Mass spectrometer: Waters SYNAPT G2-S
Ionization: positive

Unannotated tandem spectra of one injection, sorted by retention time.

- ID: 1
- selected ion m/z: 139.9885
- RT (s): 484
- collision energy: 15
107.6156,100%
120.3586,4%

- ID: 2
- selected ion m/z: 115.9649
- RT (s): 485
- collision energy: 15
104.0612,100%

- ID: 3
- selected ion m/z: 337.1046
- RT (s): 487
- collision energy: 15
302.0707,100%
337.1060,76%
256.7926,30%
325.8404,29%
266.8774,27%
113.9647,27%
227.8017,26%
279.7650,26%
326.0384,25%
146.0961,23%
323.9088,22%
196.9610,21%
325.6787,21%
228.0634,20%

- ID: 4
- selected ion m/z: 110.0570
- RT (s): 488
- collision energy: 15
100.9583,100%
101.1639,74%
108.1510,70%

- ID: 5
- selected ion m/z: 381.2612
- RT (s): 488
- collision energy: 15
209.9436,100%
328.1920,93%
217.1041,77%
253.1599,75%
199.9404,68%
320.8612,64%
295.2740,59%
341.1212,59%
271.3326,57%
349.0953,55%
367.3353,55%
295.8097,52%
176.0857,50%
164.9222,48%

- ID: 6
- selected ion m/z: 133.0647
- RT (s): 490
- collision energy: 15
117.9626,100%
100.9568,43%

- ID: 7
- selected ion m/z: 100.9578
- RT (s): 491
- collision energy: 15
100.0750,100%

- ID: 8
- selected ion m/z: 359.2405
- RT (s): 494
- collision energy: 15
359.2411,100%
357.0168,3%
235.7442,3%
351.9321,3%
289.2734,3%
295.8164,2%
268.8060,2%
201.8388,2%
328.4027,2%
351.2365,2%
331.1880,2%
341.1402,2%
357.2582,2%
331.2123,2%

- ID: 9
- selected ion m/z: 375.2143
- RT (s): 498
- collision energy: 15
255.2349,100%
205.1686,67%
224.1203,67%
100.0788,63%
194.8734,53%
295.0738,53%
222.9056,49%
230.0602,47%
310.0133,47%
236.8211,44%
278.8367,44%
295.0547,44%
134.9019,41%
184.8867,40%

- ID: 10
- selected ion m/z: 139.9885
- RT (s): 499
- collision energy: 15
116.9319,100%
115.0535,81%
129.0348,80%
100.9586,76%
130.0211,72%
100.9539,69%
134.0503,59%
105.8574,44%

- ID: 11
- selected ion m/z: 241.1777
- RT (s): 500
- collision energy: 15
147.0461,100%
157.1032,92%
154.9596,89%
197.0949,64%
208.1043,64%
187.1467,57%
213.1724,54%

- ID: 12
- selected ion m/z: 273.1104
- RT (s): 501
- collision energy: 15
117.0706,100%
231.1367,94%
143.0739,74%
136.0868,63%
145.0173,54%
199.1060,54%
208.0843,54%
193.0172,43%
257.1725,43%
150.1030,40%

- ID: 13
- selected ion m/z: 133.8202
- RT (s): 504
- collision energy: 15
105.5014,100%

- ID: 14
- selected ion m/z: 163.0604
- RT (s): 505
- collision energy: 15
133.0697,100%
135.0943,100%
107.0618,83%
122.0828,67%
117.0714,58%
150.0293,50%
124.0847,44%
136.8558,44%
152.0629,40%

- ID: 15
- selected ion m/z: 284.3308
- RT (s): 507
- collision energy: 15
284.3315,100%
125.8958,23%
256.9061,4%
100.9456,4%
253.8375,3%
115.9227,3%
186.1263,3%
239.9108,3%
260.0634,3%
253.9218,3%
276.8206,3%
171.0867,3%
175.9582,3%
201.1385,2%

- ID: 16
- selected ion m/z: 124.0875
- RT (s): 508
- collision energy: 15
123.0917,100%

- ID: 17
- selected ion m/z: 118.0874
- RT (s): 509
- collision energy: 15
114.8169,100%
113.3718,60%

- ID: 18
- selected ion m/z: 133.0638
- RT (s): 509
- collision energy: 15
130.9366,100%
113.0853,86%
113.0630,47%
108.0032,39%

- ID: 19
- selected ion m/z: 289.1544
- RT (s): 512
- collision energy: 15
207.1867,100%
243.1715,91%
224.8633,85%
145.1004,79%
165.0694,73%
272.1500,73%
165.9928,70%
143.0871,67%
249.0327,64%
161.0699,60%
201.1281,58%
268.2178,58%
148.0867,55%
233.0912,55%

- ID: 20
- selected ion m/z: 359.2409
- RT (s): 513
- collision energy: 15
359.2414,100%
119.0854,48%
240.2696,20%
117.0718,19%
118.0719,10%
268.1322,9%
300.1431,7%
184.8938,6%
317.0351,5%
342.8335,5%
300.3577,5%
120.0894,4%
203.1794,4%
243.2895,3%

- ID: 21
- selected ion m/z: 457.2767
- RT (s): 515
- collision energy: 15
457.2761,100%
176.9017,1%
313.1662,1%
430.9690,1%
266.8067,1%
385.6759,1%
449.7495,1%
344.0473,1%
316.2892,1%
248.1657,1%
383.8835,1%
211.0296,1%
267.3309,1%
343.2111,1%

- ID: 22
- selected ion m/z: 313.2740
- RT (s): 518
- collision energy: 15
129.0056,100%
259.1378,7%
133.0325,7%
290.3398,6%
116.9702,6%
172.0795,5%
233.8592,5%
174.0903,4%
131.0821,4%
256.1035,4%
129.0520,4%
186.0905,4%
174.1012,4%
202.0967,3%

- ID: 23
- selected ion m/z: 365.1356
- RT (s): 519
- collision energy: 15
365.1367,100%
134.0580,9%
168.0703,9%
100.9888,8%
311.2676,7%
115.9912,7%
163.0531,7%
330.6886,7%
159.9981,6%
359.7889,6%
163.0737,6%
196.7663,6%
291.2148,5%
279.3483,5%

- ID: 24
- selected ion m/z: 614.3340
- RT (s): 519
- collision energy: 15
113.9670,100%
614.3413,42%
515.2573,17%
345.0489,16%
488.7907,16%
409.8422,16%
297.1191,15%
587.7817,14%
394.8188,13%
490.2100,13%
376.7982,12%
315.1845,12%
552.7692,12%
521.8951,11%

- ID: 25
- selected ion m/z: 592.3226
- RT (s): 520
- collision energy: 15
277.2190,100%
120.0358,67%
540.2241,35%
154.0939,32%
592.3210,27%
571.5556,8%
375.8148,7%
557.0069,7%
412.3062,7%
549.8057,6%
355.8118,6%
376.7147,6%
322.8881,6%
237.1139,5%

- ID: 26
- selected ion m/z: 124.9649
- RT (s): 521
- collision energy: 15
107.0586,100%

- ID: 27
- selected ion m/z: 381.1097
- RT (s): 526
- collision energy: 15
225.0885,100%
339.1581,90%
180.9016,79%
309.3260,79%
220.9176,66%
307.2255,66%
239.8879,62%
236.8358,52%
303.2275,52%

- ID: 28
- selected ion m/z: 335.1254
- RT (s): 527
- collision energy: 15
278.8661,100%
335.1256,61%
218.8114,26%
202.1248,21%
287.0880,17%
304.1017,14%
114.9863,12%
214.2196,12%
142.9589,12%
273.2595,12%
283.9234,12%
239.8876,12%
318.3758,11%
153.0695,10%

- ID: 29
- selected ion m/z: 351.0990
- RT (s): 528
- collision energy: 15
162.1379,100%
170.9502,36%
230.1374,30%
170.9413,23%
186.2190,22%
333.0594,18%
311.1947,17%
318.2140,17%
212.1511,16%
105.0707,15%
124.0435,14%
214.0597,13%
250.1112,13%
257.1171,12%

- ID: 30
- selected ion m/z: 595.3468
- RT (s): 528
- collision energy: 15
595.3476,100%
537.3174,8%
272.0701,7%
388.8495,6%
447.2268,5%
472.1537,5%
486.7489,5%
379.9673,5%
445.7733,5%
184.8936,5%
342.1002,4%
525.1325,4%
408.2111,4%
184.8879,4%

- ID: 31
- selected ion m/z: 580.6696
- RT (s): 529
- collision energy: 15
580.6699,100%
463.2193,10%
538.6176,5%
471.2446,4%
210.9124,4%
407.1972,3%
140.0691,3%
558.3332,3%
171.0641,3%
491.2776,3%
233.9912,3%
353.6843,3%
463.2578,3%
463.7564,3%

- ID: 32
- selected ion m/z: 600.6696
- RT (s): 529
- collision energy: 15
311.2966,100%
215.1311,89%
184.8904,45%
199.0928,45%
199.9215,44%
119.0864,41%
588.6753,39%
452.1762,38%
312.2953,37%
476.4308,33%
183.1003,31%
498.3013,30%
362.7596,29%
564.1990,29%

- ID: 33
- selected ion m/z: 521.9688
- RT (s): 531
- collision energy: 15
521.9695,100%
463.2188,75%
487.9091,48%
517.2964,36%
421.0248,29%
184.0742,22%
219.0628,8%
327.0998,7%
167.9796,7%
149.9864,6%
464.2119,6%
516.3240,6%
119.0875,6%
193.1054,5%

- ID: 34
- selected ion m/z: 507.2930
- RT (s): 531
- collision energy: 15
507.2941,100%
319.9894,5%
363.1719,4%
477.4456,4%
320.9899,4%
266.9059,4%
375.2021,3%
501.2959,3%
355.3336,3%
465.2668,3%
452.2320,3%
266.8929,3%
499.8228,3%
427.7863,2%

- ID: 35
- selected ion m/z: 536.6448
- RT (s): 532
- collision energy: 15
536.6453,100%
108.0547,19%
464.2510,14%
390.7568,11%
495.3243,9%
389.8842,8%
307.6813,8%
473.2225,8%
198.0929,7%
131.0008,7%
361.8228,7%
378.1538,6%
379.9176,6%
178.0954,6%

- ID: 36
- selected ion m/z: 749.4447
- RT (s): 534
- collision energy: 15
749.4443,100%
606.2818,7%
573.8802,6%
309.1636,5%
714.4193,5%
463.2483,4%
669.8931,4%
683.4223,4%
278.9869,4%
554.0096,4%
500.7022,3%
646.4667,3%
536.7834,3%
556.0586,3%

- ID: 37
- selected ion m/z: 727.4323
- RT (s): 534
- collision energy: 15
727.4359,100%
541.3189,9%
116.9696,8%
521.6401,8%
684.8798,8%
661.9015,7%
436.6644,7%
490.6958,7%
515.2753,7%
316.8450,6%
200.8653,6%
642.3389,5%
513.1888,5%
680.3918,5%

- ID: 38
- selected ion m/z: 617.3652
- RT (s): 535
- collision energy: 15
617.3620,100%
116.1181,5%
339.6903,5%
386.9648,5%
389.3682,5%
472.9628,5%
370.8669,4%
455.9461,4%
559.7911,4%
174.1911,4%
306.7612,4%
493.7636,4%
333.9938,4%
248.0921,4%

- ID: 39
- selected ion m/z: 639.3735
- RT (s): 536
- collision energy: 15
639.3726,100%
361.6905,14%
625.6328,12%
617.6870,10%
530.5773,9%
252.8492,8%
376.9022,8%
464.9782,8%
576.8033,8%
628.3849,8%
345.7862,7%
558.1391,7%
515.7618,7%
612.7158,7%

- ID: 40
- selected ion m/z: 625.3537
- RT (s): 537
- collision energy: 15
625.3484,100%
509.4283,43%
595.8522,21%
606.6021,21%
595.3402,20%
311.2962,19%
581.1241,19%
523.3337,18%
567.3073,18%
389.9680,17%
144.9276,15%
421.2471,15%
476.9949,15%
603.2506,15%

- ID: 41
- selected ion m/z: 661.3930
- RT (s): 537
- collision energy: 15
661.3923,100%
459.9415,58%
183.1474,24%
147.8757,22%
578.2614,6%
603.8151,4%
503.3004,4%
259.1197,4%
491.6565,4%
498.4491,3%
422.7429,3%
466.8391,3%
592.2380,3%
485.2526,3%

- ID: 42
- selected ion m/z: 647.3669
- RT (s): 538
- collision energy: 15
446.0584,100%
172.0890,44%
647.3725,27%
135.0821,20%
360.2062,12%
197.9565,11%
551.0603,11%
384.7327,11%
316.1917,9%
339.0252,9%
569.4950,9%
614.8334,9%
402.7759,9%
434.8495,9%

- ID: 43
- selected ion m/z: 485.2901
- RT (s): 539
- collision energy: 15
485.2897,100%
148.8744,8%
464.0625,7%
449.0112,7%
331.1749,6%
126.9531,5%
237.2847,4%
293.2793,4%
480.9764,4%
228.9766,4%
331.6754,4%
187.0694,4%
225.0506,3%
435.5274,3%

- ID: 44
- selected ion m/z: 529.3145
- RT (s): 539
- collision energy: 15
529.3151,100%
117.8619,49%
121.1012,13%
258.8889,12%
336.4186,12%
500.2935,11%
359.3573,10%
493.8616,9%
359.7395,9%
186.9140,8%
512.2159,8%
405.0413,8%
411.0421,8%
266.9807,7%

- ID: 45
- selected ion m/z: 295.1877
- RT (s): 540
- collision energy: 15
166.0786,100%
240.1128,91%
125.8700,86%
182.9773,82%
215.8926,82%
126.0588,77%
142.9151,73%
202.0449,68%
174.8640,64%

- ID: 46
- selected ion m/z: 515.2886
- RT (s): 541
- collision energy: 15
332.7333,100%
238.2343,88%
335.8946,76%
478.2879,69%
377.7673,61%
278.8077,47%
388.6855,47%
184.8901,45%
343.8350,45%
324.3426,43%
447.1389,41%
385.1785,39%
252.8771,37%
283.2596,37%

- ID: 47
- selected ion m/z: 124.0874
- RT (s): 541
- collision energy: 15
124.0901,100%

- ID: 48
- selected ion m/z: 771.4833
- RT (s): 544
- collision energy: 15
771.4829,100%
398.8184,7%
702.9825,2%
664.5347,2%
307.7571,1%
521.6306,1%
309.0128,1%
331.8743,1%
455.7840,1%
454.8914,1%
741.1627,1%
236.9473,1%
733.9982,1%
491.9460,1%

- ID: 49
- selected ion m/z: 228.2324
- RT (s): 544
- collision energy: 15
228.2364,100%
100.9593,40%
174.8176,36%
150.1040,34%
148.0905,33%
116.1059,28%
189.1309,28%
135.1014,22%
211.0652,20%
172.1219,19%
131.0570,16%
175.2167,15%
133.9755,14%

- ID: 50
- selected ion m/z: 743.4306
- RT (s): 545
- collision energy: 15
743.4339,100%
636.8007,10%
701.1268,9%
711.4050,8%
273.1379,7%
418.7480,7%
712.4627,6%
686.1945,6%
305.2485,6%
523.3438,5%
712.4260,5%
184.8920,5%
391.3701,5%
539.0695,5%

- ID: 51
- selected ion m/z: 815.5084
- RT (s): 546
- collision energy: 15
815.5127,100%
538.2853,9%
336.9707,5%
553.1501,5%
353.2986,5%
666.5865,5%
122.9268,4%
554.2626,4%
799.3192,4%
233.8523,3%
596.0335,3%
704.1539,3%
220.9312,3%
732.1268,3%

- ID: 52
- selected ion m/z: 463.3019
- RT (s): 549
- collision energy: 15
463.3021,100%
151.8941,10%
199.0927,2%
337.1572,1%
377.1854,1%
127.0366,1%
270.2422,1%
215.0885,1%
181.9639,1%
377.2006,1%
130.0713,1%
378.1978,1%
243.1234,1%
133.1003,1%

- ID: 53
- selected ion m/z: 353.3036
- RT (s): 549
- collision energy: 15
151.0484,100%
164.8696,94%
255.1059,92%
144.9267,76%
278.1545,76%
189.9897,73%
223.1417,65%
314.2231,62%
227.1169,62%
311.2520,57%
201.8600,51%
291.7190,49%
245.1770,46%
164.8766,39%

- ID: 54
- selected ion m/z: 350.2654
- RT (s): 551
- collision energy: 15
219.0768,100%
304.2635,58%
343.2231,33%
241.7775,32%
297.1644,32%
304.9389,32%
324.8240,32%
305.2659,29%
192.8837,28%
338.0789,28%
148.0892,28%
253.9071,26%
273.7516,26%
162.9557,25%

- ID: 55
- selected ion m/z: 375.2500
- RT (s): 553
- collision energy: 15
375.2528,100%
375.2451,30%
131.0684,9%
210.0998,8%
231.1763,7%
277.1394,6%
219.1385,6%
208.0560,5%
133.1055,5%
211.0495,5%
146.0591,5%
287.9583,5%
302.1850,5%
200.8601,4%

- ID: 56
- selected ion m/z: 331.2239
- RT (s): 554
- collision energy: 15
186.9135,100%
110.0724,70%
250.8653,70%
201.1254,69%
113.9613,69%
106.0630,62%
232.9649,61%
286.1689,57%
125.0685,55%
128.9527,52%
232.1123,52%
240.2712,48%

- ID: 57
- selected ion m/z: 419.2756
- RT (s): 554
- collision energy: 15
419.2741,100%
262.1272,50%
193.0532,27%
377.2592,27%
293.1806,20%
238.8802,19%
316.0909,18%
311.1217,17%
358.4204,17%
294.1466,14%
308.1553,14%
323.7895,12%
348.1933,12%
171.0984,12%

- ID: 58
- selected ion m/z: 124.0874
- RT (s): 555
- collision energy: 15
124.0860,100%
109.8843,18%
105.0736,17%
100.9146,15%
103.0204,15%
106.1100,15%

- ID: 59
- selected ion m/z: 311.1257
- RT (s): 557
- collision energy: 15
156.0446,100%
251.1402,92%
184.8937,87%
269.0308,87%
132.0111,85%
105.0719,70%
202.1215,70%
275.1305,55%
179.0098,51%
227.1137,43%
255.1613,43%
230.1342,36%
166.0765,34%
185.8876,34%

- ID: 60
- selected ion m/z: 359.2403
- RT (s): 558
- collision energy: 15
359.2415,100%
302.1281,5%
146.0987,4%
188.0078,4%
179.1031,3%
233.8094,3%
242.2885,3%
196.8763,3%
258.0886,3%
282.8755,3%
262.8686,2%
331.2216,2%
